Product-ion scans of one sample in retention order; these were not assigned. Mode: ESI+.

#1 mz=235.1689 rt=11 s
105.108 <54>
107.915 <79>
111.016 <86>
111.949 <53>
123.083 <90>
125.032 <96>
129.059 <72>
137.049 <119>
146.168 <69>
146.998 <140>
148.845 <67>
150.900 <160>
159.048 <72>
163.103 <108>
165.106 <38>
174.216 <80>
175.032 <90>
176.096 <126>
179.105 <695>
180.188 <86>
180.961 <38>
189.148 <182>
192.094 <139>
193.013 <279>
199.067 <155>
207.059 <172>
217.163 <999>
217.882 <47>

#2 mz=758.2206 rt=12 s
122.024 <64>
149.045 <405>
221.084 <392>
225.043 <206>
239.096 <104>
249.219 <71>
259.826 <54>
273.784 <72>
281.051 <999>
283.349 <65>
299.062 <648>
341.018 <513>
344.969 <78>
355.070 <635>
359.028 <353>
375.444 <72>
415.037 <640>
429.087 <314>
482.450 <78>
493.279 <70>
503.110 <119>
580.994 <65>
661.933 <68>
707.356 <65>

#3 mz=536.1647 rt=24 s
91.068 <50>
147.066 <133>
148.069 <56>
149.045 <405>
162.064 <60>
164.880 <59>
221.083 <92>
264.303 <59>
281.051 <999>
299.062 <727>
312.082 <54>
341.019 <86>
344.977 <124>
359.022 <62>
376.005 <60>
412.238 <54>
415.035 <415>
464.835 <55>

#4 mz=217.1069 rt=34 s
107.050 <50>
113.998 <87>
125.051 <30>
130.051 <37>
146.987 <89>
155.064 <854>
173.118 <999>
199.052 <836>

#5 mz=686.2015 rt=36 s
267.018 <45>
341.058 <71>
342.128 <43>
343.052 <115>
355.209 <70>
356.132 <59>
357.150 <141>
361.082 <36>
429.208 <314>
430.225 <261>
431.166 <999>
446.067 <72>
447.234 <86>
459.949 <59>
491.026 <40>
588.351 <30>
641.806 <47>
668.282 <85>
669.184 <117>

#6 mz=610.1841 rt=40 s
133.977 <48>
148.956 <54>
149.045 <135>
176.123 <68>
180.927 <51>
196.079 <60>
204.806 <47>
221.084 <330>
233.226 <56>
239.095 <84>
258.273 <56>
267.002 <82>
268.037 <49>
281.053 <192>
285.009 <137>
299.062 <142>
355.069 <999>
503.754 <56>
510.340 <60>
522.764 <57>
541.880 <57>
584.027 <54>

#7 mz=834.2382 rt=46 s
208.012 <35>
281.143 <111>
283.169 <38>
291.231 <40>
299.067 <51>
355.201 <348>
356.034 <143>
357.163 <164>
429.277 <41>
430.366 <35>
503.946 <43>
504.813 <57>
550.407 <38>
649.661 <97>
733.785 <35>
746.596 <60>
747.751 <999>
790.063 <31>
816.036 <62>
816.831 <80>

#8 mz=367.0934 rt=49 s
148.116 <58>
153.018 <47>
164.962 <87>
179.176 <64>
187.092 <31>
225.015 <71>
233.271 <51>
253.271 <57>
255.084 <71>
265.013 <33>
269.844 <50>
270.772 <32>
284.939 <49>
291.239 <92>
309.080 <999>
322.304 <75>
323.050 <154>
335.050 <43>
336.416 <283>
340.174 <340>
344.147 <30>
349.251 <314>
350.198 <159>

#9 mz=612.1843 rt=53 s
207.239 <47>
221.092 <60>
222.020 <75>
223.055 <143>
251.973 <92>
265.213 <49>
281.191 <135>
283.003 <69>
355.132 <525>
356.125 <347>
357.023 <999>
358.065 <46>
373.026 <67>
416.894 <60>
464.883 <92>
492.074 <54>
501.013 <99>
520.525 <88>
527.329 <87>
548.895 <199>
551.623 <43>
553.235 <151>
568.304 <310>
569.084 <123>
579.245 <124>
590.214 <119>
594.530 <281>
595.352 <109>

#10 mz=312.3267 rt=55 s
80.935 <241>
88.998 <91>
110.024 <134>
122.989 <70>
129.028 <229>
132.939 <72>
164.871 <69>
171.191 <82>
184.094 <167>
192.947 <64>
197.084 <68>
209.199 <95>
211.131 <151>
213.887 <193>
214.988 <88>
225.016 <208>
239.122 <114>
241.135 <168>
255.154 <161>
257.263 <278>
259.145 <127>
267.179 <146>
267.883 <200>
271.125 <429>
276.158 <192>
277.288 <91>
284.235 <106>
294.225 <999>

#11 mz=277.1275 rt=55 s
98.096 <94>
109.060 <105>
164.830 <132>
181.111 <183>
193.131 <84>
203.093 <352>
203.843 <172>
204.873 <55>
217.236 <327>
219.204 <284>
230.017 <124>
231.273 <113>
237.013 <123>
246.016 <122>
258.055 <116>
259.190 <999>
259.935 <107>

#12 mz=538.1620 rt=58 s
127.097 <33>
260.225 <40>
281.015 <59>
283.061 <89>
299.212 <79>
300.255 <30>
301.258 <34>
318.282 <51>
348.957 <39>
408.237 <53>
452.860 <31>
457.488 <34>
466.716 <50>
476.995 <52>
504.207 <60>
505.300 <273>
507.004 <62>
520.315 <175>
521.168 <999>

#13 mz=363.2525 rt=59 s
98.949 <267>
121.067 <34>
195.059 <45>
219.135 <71>
222.918 <67>
224.937 <60>
226.928 <88>
247.225 <215>
251.083 <42>
264.966 <208>
266.853 <98>
276.138 <85>
284.866 <110>
287.135 <35>
300.912 <302>
302.855 <147>
304.973 <105>
320.835 <46>
322.764 <80>
336.739 <47>
339.066 <165>
344.953 <999>
346.159 <273>

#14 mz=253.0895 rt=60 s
83.096 <46>
123.107 <83>
129.044 <74>
146.934 <51>
149.966 <36>
151.049 <50>
161.124 <76>
175.057 <249>
193.115 <220>
194.026 <51>
195.102 <91>
197.066 <64>
212.122 <36>
217.093 <257>
218.233 <56>
221.255 <39>
235.154 <999>
236.112 <209>

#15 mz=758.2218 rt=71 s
117.035 <59>
143.161 <51>
147.066 <118>
149.045 <389>
221.084 <345>
225.042 <199>
239.094 <107>
248.038 <60>
281.051 <999>
299.061 <618>
333.672 <62>
341.017 <539>
355.070 <386>
358.876 <77>
359.028 <416>
371.424 <64>
394.245 <69>
400.993 <80>
415.036 <576>
429.088 <296>
503.103 <151>
657.853 <76>
712.696 <59>

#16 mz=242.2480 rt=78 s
95.960 <35>
150.148 <70>
167.904 <112>
183.155 <43>
184.999 <109>
202.039 <41>
224.255 <999>
225.144 <650>

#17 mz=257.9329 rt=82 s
70.035 <111>
129.085 <139>
139.127 <128>
156.063 <112>
169.215 <74>
198.141 <172>
200.124 <163>
202.078 <108>
215.990 <256>
223.085 <112>
239.253 <241>
240.158 <709>
241.138 <999>
242.149 <60>

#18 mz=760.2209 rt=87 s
265.007 <41>
267.008 <98>
281.040 <992>
282.163 <293>
283.102 <250>
298.953 <128>
299.742 <77>
301.141 <95>
341.081 <71>
342.095 <136>
343.147 <50>
355.222 <152>
356.272 <89>
357.196 <64>
429.273 <417>
430.334 <429>
431.326 <293>
445.404 <50>
503.169 <416>
504.353 <347>
505.151 <999>
648.218 <49>
659.126 <62>
674.878 <60>
686.863 <68>
725.989 <49>
729.903 <59>
742.990 <50>

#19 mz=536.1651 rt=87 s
95.048 <50>
120.124 <56>
147.066 <139>
149.045 <404>
223.065 <82>
258.325 <59>
281.051 <999>
299.062 <734>
326.967 <107>
341.017 <84>
408.382 <67>
415.035 <379>
532.429 <58>

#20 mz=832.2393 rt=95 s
249.043 <38>
280.989 <198>
355.088 <999>
358.870 <41>
415.195 <37>
427.871 <30>
429.098 <91>
503.138 <116>
577.122 <82>
633.773 <61>
745.732 <71>
769.719 <39>
814.234 <63>

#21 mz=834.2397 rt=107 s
267.130 <72>
281.061 <125>
285.063 <49>
355.183 <522>
356.118 <41>
357.146 <271>
430.122 <122>
431.202 <109>
505.117 <103>
577.585 <63>
579.330 <60>
649.779 <108>
746.631 <96>
747.681 <999>
790.604 <43>
811.820 <65>
816.924 <83>

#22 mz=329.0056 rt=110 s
135.047 <36>
136.948 <31>
174.993 <154>
177.029 <61>
187.024 <53>
191.006 <34>
223.131 <31>
243.861 <69>
244.899 <42>
250.991 <714>
251.944 <49>
252.984 <999>
268.290 <38>
283.085 <40>
284.898 <32>
311.242 <138>
312.261 <42>

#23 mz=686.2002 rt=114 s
207.052 <41>
285.118 <46>
341.093 <143>
342.219 <97>
343.181 <145>
355.277 <187>
356.167 <81>
371.336 <89>
429.128 <879>
430.205 <471>
431.154 <999>
447.135 <79>
491.757 <30>
500.246 <36>
539.634 <46>
560.353 <62>
605.479 <75>
622.746 <50>
626.842 <87>
642.089 <102>
656.436 <33>
667.698 <37>
668.300 <44>
669.464 <90>
677.395 <36>

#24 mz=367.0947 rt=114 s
97.084 <42>
173.141 <57>
175.137 <62>
209.182 <67>
253.264 <97>
270.055 <67>
278.996 <80>
291.130 <50>
293.222 <52>
307.162 <330>
308.990 <999>
311.322 <31>
313.385 <151>
320.831 <53>
322.329 <82>
323.197 <38>
325.311 <137>
331.231 <95>
340.178 <369>
341.071 <138>
349.314 <447>
349.992 <146>

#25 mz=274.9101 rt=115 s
107.108 <237>
128.903 <214>
134.980 <61>
139.140 <290>
156.914 <273>
158.924 <311>
177.088 <398>
202.830 <112>
212.081 <73>
215.130 <432>
232.221 <157>
233.933 <140>
240.077 <67>
252.887 <77>
257.126 <999>
258.246 <88>

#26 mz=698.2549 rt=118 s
147.107 <57>
221.179 <538>
227.139 <130>
295.112 <927>
340.113 <84>
369.232 <999>
416.265 <61>
443.209 <300>
516.874 <81>
585.224 <115>
598.360 <82>
600.393 <164>
602.335 <87>
611.705 <54>
613.921 <85>
634.810 <71>
636.079 <89>
654.883 <118>
661.930 <66>
663.498 <123>
667.911 <84>
676.088 <128>
676.925 <187>
678.114 <110>
680.533 <470>
681.421 <904>
683.891 <72>
688.941 <160>

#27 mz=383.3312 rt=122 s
105.010 <90>
128.978 <56>
159.085 <122>
189.139 <82>
213.213 <57>
241.021 <158>
244.048 <51>
262.944 <58>
279.270 <41>
284.930 <208>
285.790 <41>
287.260 <152>
293.338 <95>
323.090 <231>
325.041 <124>
327.225 <269>
328.348 <98>
338.983 <67>
339.939 <60>
341.129 <96>
353.416 <85>
358.677 <56>
365.151 <999>
366.869 <97>

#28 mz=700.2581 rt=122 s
181.032 <41>
209.020 <115>
221.210 <588>
222.089 <64>
223.086 <299>
225.178 <176>
226.858 <35>
240.082 <95>
295.115 <574>
296.340 <64>
297.276 <249>
369.267 <774>
371.230 <669>
394.254 <206>
445.249 <193>
518.276 <117>
585.773 <347>
627.522 <123>
640.066 <58>
655.743 <37>
656.448 <89>
664.984 <365>
667.782 <219>
680.373 <113>
682.393 <277>
683.272 <999>
691.361 <164>
692.283 <346>

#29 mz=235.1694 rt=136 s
94.990 <92>
117.986 <38>
128.916 <126>
137.002 <90>
150.169 <85>
163.132 <44>
164.094 <62>
175.127 <106>
177.151 <101>
179.132 <999>
193.164 <458>
202.962 <57>
207.159 <35>

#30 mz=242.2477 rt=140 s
81.080 <77>
88.061 <32>
116.073 <36>
122.029 <53>
138.997 <64>
141.176 <48>
144.148 <35>
165.024 <105>
169.005 <68>
183.014 <104>
189.026 <130>
200.017 <178>
201.034 <61>
202.014 <102>
203.061 <46>
210.076 <33>
213.167 <107>
217.948 <59>
224.136 <485>
225.098 <999>

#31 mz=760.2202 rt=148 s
221.173 <76>
281.045 <999>
282.128 <229>
283.004 <359>
299.172 <205>
301.138 <184>
341.074 <117>
343.124 <176>
350.878 <122>
354.999 <87>
356.132 <78>
357.168 <168>
369.245 <68>
417.164 <138>
429.234 <270>
430.286 <313>
431.228 <598>
503.190 <416>
504.250 <578>
505.250 <793>
575.616 <98>
608.181 <65>
675.176 <68>
700.029 <91>
716.094 <135>
743.240 <277>
748.056 <75>
751.466 <73>

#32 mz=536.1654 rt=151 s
93.057 <61>
147.066 <113>
149.045 <480>
205.985 <65>
221.084 <153>
221.867 <77>
242.865 <71>
281.051 <999>
299.062 <717>
321.061 <76>
341.017 <160>
344.977 <189>
359.030 <85>
413.761 <78>
415.036 <542>
427.064 <64>
483.048 <65>

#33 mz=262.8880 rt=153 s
142.938 <409>
164.920 <999>
245.228 <31>
262.888 <260>

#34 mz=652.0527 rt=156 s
321.336 <40>
369.071 <108>
441.386 <59>
448.010 <41>
449.076 <999>
458.433 <34>
493.261 <43>
523.003 <46>
554.123 <47>
589.252 <54>
606.117 <35>
617.649 <36>
634.332 <32>
635.598 <146>

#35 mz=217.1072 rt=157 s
111.043 <108>
128.994 <38>
135.069 <72>
155.018 <511>
156.046 <35>
157.136 <65>
173.100 <487>
176.026 <40>
189.060 <31>
199.082 <999>
200.142 <128>

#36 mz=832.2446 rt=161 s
221.079 <77>
267.012 <48>
281.062 <149>
355.104 <999>
415.278 <30>
429.075 <93>
465.914 <32>
489.192 <32>
503.232 <117>
565.201 <40>
576.865 <48>
633.680 <77>
647.885 <84>
659.940 <35>
766.460 <57>
770.668 <33>
777.070 <48>
788.745 <31>
795.971 <36>
797.068 <31>
797.857 <34>
805.718 <41>
813.697 <49>
814.677 <127>
815.601 <43>
821.605 <55>
823.682 <39>

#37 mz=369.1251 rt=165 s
159.972 <253>
160.962 <190>
161.943 <999>
208.011 <173>
209.032 <42>
210.072 <40>
234.003 <60>
337.096 <210>

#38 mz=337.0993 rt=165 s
160.029 <246>
161.047 <230>
161.974 <999>
176.094 <515>
177.123 <87>
178.022 <86>
217.034 <86>
218.050 <163>
219.107 <768>
219.916 <30>
222.234 <44>
235.235 <91>
239.280 <36>
257.150 <48>
258.240 <42>
288.182 <38>
309.170 <62>
319.169 <551>
319.988 <34>

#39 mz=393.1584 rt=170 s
123.094 <55>
148.958 <72>
154.979 <105>
227.149 <75>
235.209 <51>
237.007 <51>
259.245 <48>
269.206 <52>
281.034 <110>
290.309 <63>
302.305 <70>
305.122 <79>
312.250 <61>
314.117 <61>
330.256 <90>
337.044 <738>
338.051 <68>
347.270 <68>
348.344 <122>
349.182 <102>
357.284 <153>
358.215 <55>
361.266 <59>
365.383 <72>
375.252 <999>
376.294 <426>
384.214 <282>
384.913 <315>

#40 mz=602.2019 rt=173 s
136.040 <77>
268.058 <999>
367.272 <48>
385.371 <58>
416.328 <30>
420.019 <72>
472.435 <31>
481.471 <41>
483.304 <32>
497.452 <36>
503.471 <51>
521.420 <146>
539.421 <248>
549.493 <71>
557.401 <200>
567.434 <256>
576.413 <40>
584.451 <230>
585.372 <380>
593.681 <149>
594.333 <45>

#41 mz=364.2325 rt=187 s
95.077 <52>
97.025 <143>
99.065 <84>
101.033 <78>
109.026 <88>
113.026 <100>
114.976 <221>
123.016 <182>
125.067 <97>
143.033 <52>
155.000 <69>
157.003 <124>
165.114 <54>
169.110 <157>
183.152 <56>
234.133 <49>
243.286 <44>
251.089 <115>
267.224 <116>
283.262 <46>
290.274 <197>
301.112 <999>
307.102 <52>
308.199 <273>
319.165 <94>
332.293 <51>
346.222 <695>
347.284 <68>

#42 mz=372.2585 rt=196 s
136.988 <58>
139.966 <86>
177.064 <94>
178.072 <61>
196.126 <51>
209.098 <68>
227.209 <53>
239.127 <156>
240.139 <71>
254.227 <74>
258.020 <78>
259.310 <78>
260.178 <92>
266.242 <75>
283.128 <90>
285.281 <129>
289.999 <219>
290.964 <999>
298.151 <59>
308.998 <88>
312.070 <82>
325.242 <58>
327.298 <170>
328.329 <66>
340.202 <97>
341.212 <74>
355.283 <382>
356.270 <95>

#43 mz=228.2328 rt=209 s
70.062 <217>
88.081 <442>
102.127 <134>
104.065 <240>
109.130 <224>
116.101 <73>
168.161 <251>
169.096 <75>
171.083 <153>
182.148 <200>
184.197 <114>
193.116 <534>
196.221 <46>
198.055 <203>
210.142 <999>
211.236 <987>

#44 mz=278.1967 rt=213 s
88.101 <32>
107.032 <30>
115.146 <55>
121.027 <38>
135.144 <69>
161.153 <44>
165.155 <48>
177.183 <117>
178.214 <109>
180.098 <83>
189.123 <44>
194.168 <48>
204.145 <102>
205.151 <171>
215.117 <46>
216.142 <243>
243.183 <247>
258.239 <148>
260.252 <267>
261.296 <999>

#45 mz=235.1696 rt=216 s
104.064 <66>
106.028 <44>
121.017 <67>
123.084 <36>
131.004 <46>
138.152 <104>
142.098 <55>
145.081 <55>
147.021 <119>
149.093 <33>
153.142 <45>
165.064 <69>
167.217 <38>
174.816 <78>
179.084 <957>
190.132 <30>
200.206 <44>
207.077 <160>
217.195 <999>

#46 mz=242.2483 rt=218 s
67.031 <37>
81.085 <34>
105.980 <55>
107.082 <49>
109.083 <197>
128.049 <31>
131.099 <82>
135.019 <118>
137.182 <31>
147.030 <60>
159.156 <132>
164.199 <53>
174.138 <42>
179.169 <39>
180.108 <125>
183.164 <43>
186.132 <62>
195.139 <136>
196.093 <85>
197.239 <335>
199.177 <51>
201.074 <85>
207.214 <169>
212.242 <85>
215.201 <79>
224.201 <780>
225.218 <999>
226.144 <128>

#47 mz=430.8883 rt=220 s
208.907 <123>
210.973 <39>
219.120 <31>
318.879 <481>
320.886 <999>
327.238 <34>
328.233 <52>
343.069 <86>
381.833 <31>
385.250 <102>
387.249 <40>
395.349 <38>
396.435 <34>
400.671 <31>
413.276 <70>
414.243 <49>

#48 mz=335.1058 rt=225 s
159.985 <999>
175.965 <530>
203.100 <35>
217.022 <751>
220.116 <74>
303.231 <43>
307.070 <36>
317.092 <236>

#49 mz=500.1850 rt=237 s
166.108 <374>
176.067 <134>
210.159 <171>
210.978 <82>
237.245 <170>
250.066 <80>
256.216 <271>
295.276 <98>
304.093 <134>
306.894 <118>
313.326 <317>
317.349 <105>
327.308 <105>
335.223 <438>
354.276 <114>
369.176 <634>
387.317 <95>
394.360 <169>
405.187 <115>
417.309 <107>
449.976 <224>
455.534 <416>
464.330 <117>
465.449 <109>
482.442 <828>
483.494 <999>
484.272 <129>
492.051 <343>

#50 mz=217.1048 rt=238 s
83.036 <470>
95.131 <34>
96.119 <50>
97.087 <59>
98.016 <999>
99.063 <42>
111.049 <112>
113.088 <439>
123.061 <70>
129.087 <51>
138.050 <491>
153.116 <110>
155.009 <696>
156.127 <526>
157.080 <75>
158.086 <48>
159.111 <34>
161.153 <41>
170.180 <74>
172.142 <312>
173.032 <435>
183.222 <30>
187.171 <408>
189.035 <87>
199.210 <442>
200.213 <130>

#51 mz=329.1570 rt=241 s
95.108 <30>
122.909 <96>
124.899 <32>
136.921 <216>
137.978 <56>
138.964 <34>
164.996 <49>
179.072 <32>
181.010 <188>
182.974 <303>
194.955 <163>
197.008 <497>
239.018 <58>
250.929 <82>
252.933 <129>
255.055 <999>
269.175 <75>
311.174 <87>
312.162 <160>

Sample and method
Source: Homo sapiens
MS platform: LTQ Orbitrap Velos
Study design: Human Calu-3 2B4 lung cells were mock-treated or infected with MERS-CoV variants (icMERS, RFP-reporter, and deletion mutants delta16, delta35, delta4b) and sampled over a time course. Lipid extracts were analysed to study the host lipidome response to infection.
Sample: method: lipidomics, positive mode; material: Calu-3 2B4 cells; treatment: MERS-CoV delta4b mutant infection; time: 0 hours
Title: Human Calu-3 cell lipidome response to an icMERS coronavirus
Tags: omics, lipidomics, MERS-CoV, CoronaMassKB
